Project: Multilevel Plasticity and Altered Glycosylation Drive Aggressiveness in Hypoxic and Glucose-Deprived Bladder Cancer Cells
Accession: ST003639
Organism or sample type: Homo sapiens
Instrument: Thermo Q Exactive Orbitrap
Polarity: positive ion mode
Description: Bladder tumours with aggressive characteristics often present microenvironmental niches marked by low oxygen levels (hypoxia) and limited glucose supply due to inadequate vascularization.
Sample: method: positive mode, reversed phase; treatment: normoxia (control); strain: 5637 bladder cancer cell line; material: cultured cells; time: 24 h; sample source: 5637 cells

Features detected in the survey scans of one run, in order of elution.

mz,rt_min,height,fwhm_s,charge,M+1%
135.0134,13.38,4.5e4,19,-,-
125.0599,13.38,3.9e4,9,-,-
89.0603,13.41,4.9e4,11,-,-
624.5217,13.41,4.9e4,51,-,-
617.5299,13.41,4.4e4,8,-,-
174.0889,13.41,3.8e4,12,-,-
120.1022,13.43,1.9e5,237,-,-
613.1808,13.43,1.1e5,62,-,-
139.0746,13.43,6.8e4,168,-,-
603.5147,13.43,6.4e4,166,-,-
121.9663,13.43,4.7e4,16,-,-
136.0401,13.45,1.6e5,22,-,-
518.4936,13.45,8.4e4,13,-,-
587.5612,13.45,4.4e4,8,-,-
283.1750,13.45,4.3e4,12,-,-
114.0666,13.45,4.2e4,12,-,-
538.5098,13.47,2.9e5,136,-,-
598.5584,13.47,1.4e5,271,-,-
909.2345,13.47,6.6e4,285,-,-
553.4978,13.47,5.6e4,35,-,-
600.5712,13.47,5.0e4,30,-,-
509.4914,13.47,4.5e4,15,-,-
507.4756,13.47,4.2e4,30,-,-
116.0709,13.50,4.6e4,32,-,-
619.5292,13.52,5.8e4,19,-,-
646.5555,13.52,4.5e4,30,-,-
105.9541,13.52,4.4e4,34,-,-
199.1693,13.52,4.1e4,9,-,-
136.0309,13.54,3.1e5,54,-,-
689.4967,13.54,1.6e5,9,-,-
833.2382,13.54,9.6e4,300,-,-
910.2337,13.54,5.7e4,50,-,-
541.4980,13.54,5.0e4,39,-,-
136.0422,13.56,6.0e4,23,-,-
85.0848,13.56,4.5e4,13,-,-
240.1804,13.59,4.5e4,43,-,-
150.0468,13.59,3.6e4,15,-,-
164.1071,13.61,5.6e4,50,-,-
440.4245,13.61,5.4e4,13,-,-
740.5197,13.61,4.7e4,34,-,-
150.0433,13.63,5.5e4,11,-,-
649.5348,13.65,5.3e4,13,-,-
617.5313,13.65,4.7e4,26,-,-
151.1119,13.68,5.1e4,11,-,-
186.2217,13.68,4.6e4,16,-,-
127.0616,13.68,4.4e4,11,-,-
130.1541,13.68,4.4e4,31,-,-
137.0673,13.68,4.1e4,8,-,-
719.5400,13.70,9.9e4,104,-,-
550.5559,13.70,8.8e4,264,-,-
512.4758,13.70,7.0e4,121,-,-
646.5558,13.70,4.8e4,31,-,-
242.2840,13.70,4.7e4,43,-,-
189.1102,13.70,4.3e4,13,-,-
589.4987,13.70,4.3e4,11,-,-
317.1147,13.70,3.9e4,15,-,-
566.5415,13.72,6.8e4,157,-,-
121.1014,13.72,6.3e4,135,-,-
577.4991,13.72,5.3e4,27,-,-
130.1640,13.72,5.1e4,16,-,-
566.5857,13.72,4.7e4,23,-,-
556.4625,13.72,4.4e4,23,-,-
601.5375,13.74,1.9e5,287,-,-
834.2378,13.74,8.5e4,294,-,-
768.5491,13.74,4.8e4,16,-,-
447.3468,13.74,4.7e4,32,-,-
454.4404,13.77,4.8e4,26,-,-
150.0429,13.77,4.8e4,11,-,-
647.5191,13.77,4.6e4,20,-,-
615.4550,13.79,7.0e4,7,-,-
549.4289,13.79,6.1e4,11,-,-
196.1260,13.79,4.3e4,9,-,-
125.0599,13.79,4.2e4,30,-,-
609.5446,13.81,8.9e4,271,-,-
785.5854,13.81,5.6e4,26,-,-
679.6963,13.81,3.9e4,16,-,-
718.5362,13.83,1.8e5,145,-,-
577.5374,13.83,1.7e5,294,-,-
593.4410,13.83,9.1e4,5,-,-
497.4903,13.83,4.7e4,16,-,-
600.5719,13.83,4.0e4,8,-,-
830.5656,13.86,5.9e4,66,-,-
482.4048,13.86,5.2e4,50,-,-
571.4292,13.88,1.0e5,8,-,-
573.5612,13.90,5.8e4,74,-,-
150.0430,13.90,5.6e4,23,-,-
130.1641,13.90,5.6e4,17,-,-
703.5728,13.90,5.6e4,16,-,-
644.5415,13.90,5.5e4,141,-,-
127.0616,13.90,5.0e4,15,-,-
174.1355,13.90,4.9e4,22,-,-
498.4097,13.90,4.7e4,15,-,-
135.0135,13.90,4.6e4,16,-,-
617.4730,13.90,4.6e4,15,-,-
136.0394,13.92,1.7e5,9,-,-
586.5581,13.92,1.3e5,297,1,34
136.0335,13.92,1.0e5,32,-,-
795.6058,13.92,6.8e4,203,-,-
538.1623,13.92,5.6e4,139,-,-
615.5148,13.92,4.9e4,65,-,-
